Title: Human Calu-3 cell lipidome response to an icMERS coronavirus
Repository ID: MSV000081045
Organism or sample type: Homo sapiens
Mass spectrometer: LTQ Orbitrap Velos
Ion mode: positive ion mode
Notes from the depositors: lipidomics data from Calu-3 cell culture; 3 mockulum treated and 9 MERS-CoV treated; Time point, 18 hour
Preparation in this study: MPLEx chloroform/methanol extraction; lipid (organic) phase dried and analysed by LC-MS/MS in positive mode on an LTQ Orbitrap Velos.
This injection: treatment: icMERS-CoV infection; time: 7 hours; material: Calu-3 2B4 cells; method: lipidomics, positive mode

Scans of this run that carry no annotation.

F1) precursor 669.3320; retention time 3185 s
146.9815	100
544.5053	31
545.5091	24
522.5245	14
523.5233	12
311.2942	7
140.0663	4
207.9393	4
336.8446	4
239.2400	4

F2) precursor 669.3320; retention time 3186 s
545.5546	100
544.5723	79
651.5173	8
611.5138	5
571.5699	3
634.2935	2
523.6294	2
522.6341	2

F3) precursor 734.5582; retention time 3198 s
184.0351	100
185.0085	26
185.9941	11
350.3516	5

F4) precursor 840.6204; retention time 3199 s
655.6098	100
782.6608	21
755.5183	11
654.5841	7
653.6526	4
781.4966	4
641.6209	3
780.7086	3
822.6794	2
699.6508	2

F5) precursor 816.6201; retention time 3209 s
605.6544	100
631.6520	70
758.7584	39
184.0160	28
757.6183	20
718.6893	18
799.8657	11
630.7268	10
629.6641	9
798.8816	9

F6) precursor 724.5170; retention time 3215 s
365.2956	100
364.2951	79
366.2850	55
706.5905	30
360.2906	29
361.2938	22
359.2852	17
583.5759	7
705.6351	2
267.2913	2

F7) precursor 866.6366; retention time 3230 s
781.7512	100
808.7141	67
807.6091	53
681.8134	30
848.8782	25
655.6898	22
784.6082	21
806.9392	18
683.6317	17
725.9004	9

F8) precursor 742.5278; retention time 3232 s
601.5573	100
683.5023	43
600.6000	16
599.5475	8
183.9738	7
559.5173	5

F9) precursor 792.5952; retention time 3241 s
607.6423	100
183.9892	33
606.6706	22
651.5923	13
605.6407	13

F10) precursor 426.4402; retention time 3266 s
409.4457	100
408.4253	54
369.2390	14
366.4242	13
367.3889	12
269.3053	9
383.9733	9
210.2226	9
298.3344	8
370.2789	7

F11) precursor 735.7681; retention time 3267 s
184.0731	100
185.0767	23
186.0774	13
368.3885	13

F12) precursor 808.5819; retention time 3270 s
183.9600	100
748.5765	53
628.6575	23
749.5590	22
646.6609	9
624.5999	8
747.6621	5
625.5751	4
630.6823	2

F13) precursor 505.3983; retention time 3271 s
487.5049	100
488.4678	35
439.5391	17
447.4167	13
417.3663	13
355.1474	12
497.1433	11
446.3721	10
459.4518	9
393.3189	8

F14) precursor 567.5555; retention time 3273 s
549.5775	100
509.6110	60
237.1563	24
238.1001	16
550.4745	15
511.4341	14
551.4052	10
428.3042	7
507.4554	7
313.2748	7

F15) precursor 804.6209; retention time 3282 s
605.6274	100
745.5829	16
746.6494	14
621.5544	3

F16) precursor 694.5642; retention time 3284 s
184.0730	100
185.0766	29
186.0773	12

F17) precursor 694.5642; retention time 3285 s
184.0253	100
185.0087	32
186.0122	14
676.4944	3

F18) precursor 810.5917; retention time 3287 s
183.9871	100
184.9940	22
751.6431	17
687.4471	15
750.6169	14
625.5850	8
391.1517	5
186.0716	5
627.5610	5
792.6145	4

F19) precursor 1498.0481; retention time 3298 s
732.5799	100
716.6655	82
806.7384	78
808.7678	77
766.7684	74
782.5017	68
792.7604	67
690.6785	64
720.7573	50
1438.9160	37

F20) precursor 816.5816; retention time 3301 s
631.6447	100
183.9905	84
757.5967	72
550.3517	14
756.6934	13
605.6880	7
718.5914	6
675.6478	5
798.8638	4
630.6577	3

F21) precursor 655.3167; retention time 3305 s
638.3391	100
281.2441	80
509.5893	51
637.6819	34
339.9977	34
531.5413	29
636.4306	10
263.2869	9
369.3954	4
371.3573	3

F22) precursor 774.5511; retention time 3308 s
390.3245	100
385.3414	29
756.6429	14
184.0341	11
633.6473	2
185.0642	2

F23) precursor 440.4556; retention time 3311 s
422.3640	100
423.3763	58
384.1934	16
399.1766	14
380.3513	11
383.1393	11
315.3023	10
382.4513	9
329.2607	8
431.8008	8

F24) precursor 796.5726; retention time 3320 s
753.4924	100
183.9634	31
655.5393	20
736.5387	15
673.5581	9
737.5430	8
412.2635	5
505.2620	4
612.6663	3
487.2462	2

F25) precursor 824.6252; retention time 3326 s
184.0730	100
185.0766	23
186.0774	8
124.9994	8

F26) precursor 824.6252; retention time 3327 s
183.9426	100
639.5643	81
765.5406	51
766.6588	30
184.9935	27
742.5472	24
641.5036	21
806.7142	20
625.6219	19
726.5806	11

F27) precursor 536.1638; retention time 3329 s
281.0508	100
299.0614	64
415.0364	50
149.0446	45
147.0655	15
344.9761	15
341.0172	15
221.0841	13
326.9655	12
359.0282	11

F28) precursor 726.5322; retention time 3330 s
365.2894	100
364.3145	81
366.2792	44
362.3346	29
708.6128	27
361.3367	16
363.3599	16
707.6119	15
267.3234	2
266.2660	2

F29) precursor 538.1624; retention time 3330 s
283.0483	100
417.0347	89
281.0511	88
149.0447	76
301.0589	67
299.0616	56
282.0513	41
300.0620	26
147.0656	25
346.9738	21

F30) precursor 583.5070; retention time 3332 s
279.2115	100
565.5417	37
269.1693	21
285.2488	18
491.5155	17
203.1121	9
277.2031	9
267.1511	9
509.5005	9
287.2085	7

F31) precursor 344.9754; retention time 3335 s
317.2165	100
279.1996	72
327.3514	66
191.1142	39
195.1843	33
284.3058	33
300.3463	30
309.0063	28
242.1117	25
329.0236	16

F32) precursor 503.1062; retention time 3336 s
149.0447	100
281.0509	98
299.0615	65
415.0365	57
344.9762	39
147.0655	34
326.9656	32
221.0842	28
341.0174	25
359.0284	17

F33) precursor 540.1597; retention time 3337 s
283.0480	100
419.0324	66
301.0584	64
149.0446	47
285.0454	36
151.0415	35
284.0483	35
417.0339	27
303.0559	27
282.0513	27

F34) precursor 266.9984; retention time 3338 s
224.9787	100

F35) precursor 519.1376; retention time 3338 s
281.0508	100
149.0446	60
299.0612	59
344.9760	23
415.0357	22
326.9644	20
147.0654	20
341.0178	13
221.0833	13
359.0278	9

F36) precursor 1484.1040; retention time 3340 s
742.6686	100
766.6417	93
768.7284	67
718.7672	64
716.5895	45
767.7477	34
781.0851	30
791.6714	29
925.4565	20
748.7467	19

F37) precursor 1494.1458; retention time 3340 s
760.6082	100
734.5820	93
774.6467	15
748.6254	14
943.6423	6
1435.0460	6
917.6077	5

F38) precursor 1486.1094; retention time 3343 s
718.6671	100
768.6459	86
951.8773	20
1427.1539	19
744.7896	18
782.4443	15
726.6393	10
901.8894	8
734.7424	8
893.1631	8

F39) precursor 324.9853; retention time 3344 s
324.9860	100
309.9627	1

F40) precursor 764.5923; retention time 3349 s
184.0731	100
186.0774	45
185.0767	44
187.0810	10
764.5995	5
705.4802	3
124.9995	2

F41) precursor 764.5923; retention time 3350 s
183.9526	100
185.9635	48
184.9763	43
705.5563	29
186.9610	13

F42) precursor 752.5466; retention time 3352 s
365.2844	100
364.2772	81
391.2827	61
366.2832	52
734.6046	52
388.3092	47
390.2898	41
389.3002	34
392.2849	31
387.3124	24

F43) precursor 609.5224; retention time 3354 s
279.2216	100
591.5612	47
305.2940	26
355.0734	21
311.1842	10
277.2723	9
269.2701	7
285.3116	6
573.6294	6
287.3379	6

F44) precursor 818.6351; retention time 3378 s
760.7829	100
184.0345	46
759.7933	39
633.7211	27
677.7202	11
720.6654	5
635.7284	5
619.7634	4
552.5476	4
758.7045	3

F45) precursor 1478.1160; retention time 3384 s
718.6504	100
760.7009	52
774.8115	15
732.7233	10
744.7671	10
717.8275	8
943.9000	7
692.7727	4
1419.2487	4
786.7101	3

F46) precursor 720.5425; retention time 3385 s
184.0730	100
185.0766	14
579.5250	10
186.0772	5
124.9996	3

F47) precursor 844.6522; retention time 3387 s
785.6227	100
786.6772	85
659.5864	56
703.6461	20
183.9923	13
784.5789	10
826.6533	7
762.4660	7
661.5956	4
478.4055	4

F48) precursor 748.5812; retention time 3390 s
184.0093	100
364.2602	38
385.3359	13
705.5712	13
730.5714	5
607.6059	5
185.0117	3

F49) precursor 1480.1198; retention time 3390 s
184.0730	100
185.0766	12
124.9995	12
422.0306	3
607.6162	3
260.7130	3
301.0334	3
465.1883	3
364.9787	3
1010.2784	3

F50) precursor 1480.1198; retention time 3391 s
762.7042	100
719.7711	95
720.7689	94
761.7313	86
760.6890	83
718.6471	62
1480.1392	52
732.6666	27
775.7626	25
734.7259	23

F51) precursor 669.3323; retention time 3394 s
652.2860	100
295.2827	76
340.0425	25
277.3218	9
650.8996	5

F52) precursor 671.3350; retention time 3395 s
654.3447	100
295.2751	67
653.6871	26
297.2524	24
296.3123	20
342.0274	20
340.0492	13
277.2832	8
652.7523	7
341.0083	7

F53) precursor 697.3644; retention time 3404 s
573.5795	100
599.5281	65
572.6741	14
551.6075	13
679.6078	13
680.4374	11
577.5896	10
323.3964	9
550.6996	6
678.7217	4

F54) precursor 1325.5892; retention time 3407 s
786.6114	100
1043.4613	31
751.6985	29
1306.8556	25
782.6668	23
761.7141	22
539.2590	21
787.8398	20
1212.8845	18
809.5548	17

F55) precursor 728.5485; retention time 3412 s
364.2919	100
365.2944	72
363.2892	54
366.2660	8
95.0851	5
266.2843	5
267.2871	4
669.4886	3
109.1009	3
121.1010	2

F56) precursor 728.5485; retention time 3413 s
365.3013	100
364.3173	83
366.2874	43
710.6133	24
363.3499	14
587.6166	6
669.5267	6
390.2991	3
391.3313	2

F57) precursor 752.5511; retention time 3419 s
390.2737	100
611.5554	37
393.3033	31
734.6133	28
363.2999	27
392.3119	25
365.2686	22
364.2678	18
394.2834	17
366.2508	11

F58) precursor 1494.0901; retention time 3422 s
760.6051	100
734.6271	87
733.7478	24
761.7762	20
748.7489	15
774.7239	14
732.6080	13
1435.2897	10
943.6820	8
917.7767	7

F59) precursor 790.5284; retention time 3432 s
605.6708	100
747.5811	89
649.6443	87
184.0123	17
731.6990	10
667.6310	7
185.0398	5
186.0220	4

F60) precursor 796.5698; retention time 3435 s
655.6647	100
654.7236	46
184.0051	35
737.6248	26
653.6819	9
613.6490	5
184.9969	4

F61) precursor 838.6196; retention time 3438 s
653.6592	100
184.0108	88
838.6203	58
185.0195	23
779.5624	8
186.1059	6
756.7440	5
791.7103	4
262.0796	4
652.7188	3

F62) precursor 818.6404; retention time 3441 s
184.0730	100
759.5262	12
146.9815	12
677.5375	11
635.5356	10
613.5544	6
164.0083	5
655.5551	4
120.9659	4
124.9998	3

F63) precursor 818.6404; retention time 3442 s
633.6117	100
759.5885	96
677.6063	21
775.6376	18
183.9446	13
760.6171	7
758.7687	6
619.7371	4
676.7047	3
774.6750	3

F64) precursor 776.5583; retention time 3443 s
390.2621	100
183.9837	54
387.2939	29
758.6648	19
392.2878	17
591.5786	15
184.9796	11
732.6490	10
418.2946	8
733.5519	6

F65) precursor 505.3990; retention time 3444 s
487.4829	100
449.5410	47
439.4934	28
488.5128	26
447.4545	24
445.2820	15
497.1520	14
446.3433	11
267.3274	9
364.4167	7

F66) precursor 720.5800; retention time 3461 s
184.0292	100
185.0161	19
479.4327	5
186.0504	4
478.4133	3
480.4652	3

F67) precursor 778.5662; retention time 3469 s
393.3186	100
392.3321	82
390.3020	65
394.3077	44
760.6452	38
386.3038	31
389.3675	23
385.3185	20
387.3166	18
759.6271	15

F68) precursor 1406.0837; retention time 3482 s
703.5818	100
702.5869	66
704.5616	57
364.2097	43
926.8319	29
925.8429	27
365.2449	21
339.3314	15
562.6040	13
340.2896	11

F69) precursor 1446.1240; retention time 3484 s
744.6986	100
603.5716	31
743.8280	13
702.5444	12
742.7393	5
966.9014	4
364.3297	4

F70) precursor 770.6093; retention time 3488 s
629.5987	100
183.9897	42
710.5610	10
711.5439	5
504.3414	3

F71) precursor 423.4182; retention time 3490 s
369.3872	100
423.4196	90
349.3647	12
331.3535	5
351.3690	4
333.3362	2

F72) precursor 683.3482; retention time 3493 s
537.6221	100
559.6138	40
309.2998	35
666.4106	30
665.7085	18
584.5977	13
563.6560	13
562.5600	13
340.0203	10
585.5603	9

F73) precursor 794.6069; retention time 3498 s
184.0187	100
653.6661	87
734.6400	20
735.6154	13
526.4167	11
652.8089	3
508.5328	2

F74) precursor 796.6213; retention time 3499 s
183.9600	100
737.5397	64
655.6050	35
613.5430	10
184.8936	7
736.6224	5
654.6378	4
527.3407	2

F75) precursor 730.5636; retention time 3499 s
340.2923	100
339.2890	62
341.2950	60
184.0731	25
391.2798	16
293.3030	10
390.2762	8
392.2821	8
292.2998	7
95.0852	6

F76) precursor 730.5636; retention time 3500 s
391.3113	100
390.3290	62
392.2822	62
712.6143	26
340.3023	18
339.3082	12
341.2987	12
589.6252	7
711.6967	2

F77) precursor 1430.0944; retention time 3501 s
729.6602	100
728.6161	92
702.6249	67
703.6398	57
390.3138	53
951.9418	41
950.8218	31
364.2786	31
339.3099	30
587.6416	17

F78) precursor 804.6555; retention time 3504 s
605.6122	100
390.2948	29
663.6425	24
746.6633	15
415.3268	14
786.6268	7
745.5143	7
619.6534	7
761.6157	5
184.0112	4

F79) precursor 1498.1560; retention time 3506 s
796.6831	100
746.7185	51
1352.2220	31
1125.2002	29
749.8613	26
996.9325	25
777.5385	15
775.8672	15
748.8442	15
720.8561	14

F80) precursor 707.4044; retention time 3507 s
351.3433	100
690.5149	52
322.0028	34
333.4087	25
689.7321	24
583.5321	8
566.6120	8
184.0061	7
609.6808	5
561.6099	4

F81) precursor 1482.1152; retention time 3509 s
184.0733	100
1335.8503	11
124.9996	10
185.0753	8
276.1684	8
1438.1896	7
261.0590	7
429.5062	6
706.7274	6
282.2122	6

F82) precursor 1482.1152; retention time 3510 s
761.8226	100
721.6782	83
720.6638	83
762.7020	73
747.6947	69
748.7418	48
735.7896	47
760.6897	47
722.7031	27
734.7194	25

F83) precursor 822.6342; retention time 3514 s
183.9891	100
763.5786	46
822.6436	37
681.6135	15
184.9920	8
639.6434	7
804.7723	3
186.0663	2

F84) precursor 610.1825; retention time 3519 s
355.0697	100
221.0841	31
285.0094	21
281.0509	20
400.9839	15
149.0447	14
299.0614	12
266.9987	12
415.0365	11
239.0948	9

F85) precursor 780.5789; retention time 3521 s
393.3527	100
392.3484	80
394.3311	45
388.3464	40
762.6749	27
387.3332	24
389.3518	23
761.7102	11
639.6700	8
419.3638	8

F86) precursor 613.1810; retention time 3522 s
358.0673	100
357.0668	97
356.0698	87
355.0696	38
221.0841	36
149.0447	26
222.0840	23
223.0801	20
283.0478	20
403.9822	19

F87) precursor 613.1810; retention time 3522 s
358.1151	100
357.0965	89
356.1253	76
355.1065	34
580.1796	11
596.0735	10
373.1629	7
374.1512	6
372.1382	5
221.1031	5

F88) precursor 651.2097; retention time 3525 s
633.7869	100
632.7665	79
634.4733	12
283.2424	9
593.6146	8
562.8781	8
592.5508	8
426.4242	7
367.4212	7
605.6063	7

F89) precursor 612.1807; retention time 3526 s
357.0670	100
355.0695	67
356.0699	39
221.0840	34
149.0446	21
281.0509	20
285.0094	19
402.9821	18
287.0062	16
417.0344	14

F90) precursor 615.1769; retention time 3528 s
358.0674	100
357.0672	69
359.0655	53
360.0649	37
223.0805	29
356.0700	28
149.0444	20
283.0479	18
287.0066	18
221.0840	17

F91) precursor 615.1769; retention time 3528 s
358.0790	100
357.0887	57
359.0770	55
360.0546	49
615.1741	28
356.1125	23
582.0496	13
598.1895	8
355.0460	7
374.1393	5

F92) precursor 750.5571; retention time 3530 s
184.0730	100
707.4979	98
164.0081	50
185.0766	38
186.0773	35
609.5197	22
587.5389	20
120.9660	19
387.2884	12
439.2202	10

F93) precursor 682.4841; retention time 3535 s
537.5357	100
559.6102	42
665.5936	25
536.3681	19
673.7410	12
562.6489	11
426.3167	10
664.8389	10
558.5040	9
584.7886	8

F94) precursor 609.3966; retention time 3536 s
355.0692	100
221.0839	23
281.0507	14
497.2714	11
415.0356	10
299.0613	10
400.9830	9
285.0090	8
149.0446	7
553.3339	6

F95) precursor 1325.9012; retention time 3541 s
663.5387	100
607.5393	31
495.3619	27
551.3876	24
439.3561	6
327.2412	3

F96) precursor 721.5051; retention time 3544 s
184.0251	100
185.0101	23
581.6978	11
663.5505	8
186.1922	5
705.6056	3
580.6837	3

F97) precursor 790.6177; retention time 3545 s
183.9834	100
184.9760	19
186.0020	4

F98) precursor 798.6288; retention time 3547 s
183.9775	100
184.9876	20
657.6445	15
738.5914	11
798.6188	8
739.5424	5
185.9660	4
755.5681	3
656.6660	3

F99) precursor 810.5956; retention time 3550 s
146.9816	100
627.5312	78
605.5500	53
184.0731	30
751.5234	22
810.5994	7
467.2528	5
265.2526	2

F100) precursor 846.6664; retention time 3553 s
705.6572	100
787.5925	42
661.7322	39
788.7206	18
184.0715	8
786.5682	7
660.7664	2
828.7939	2
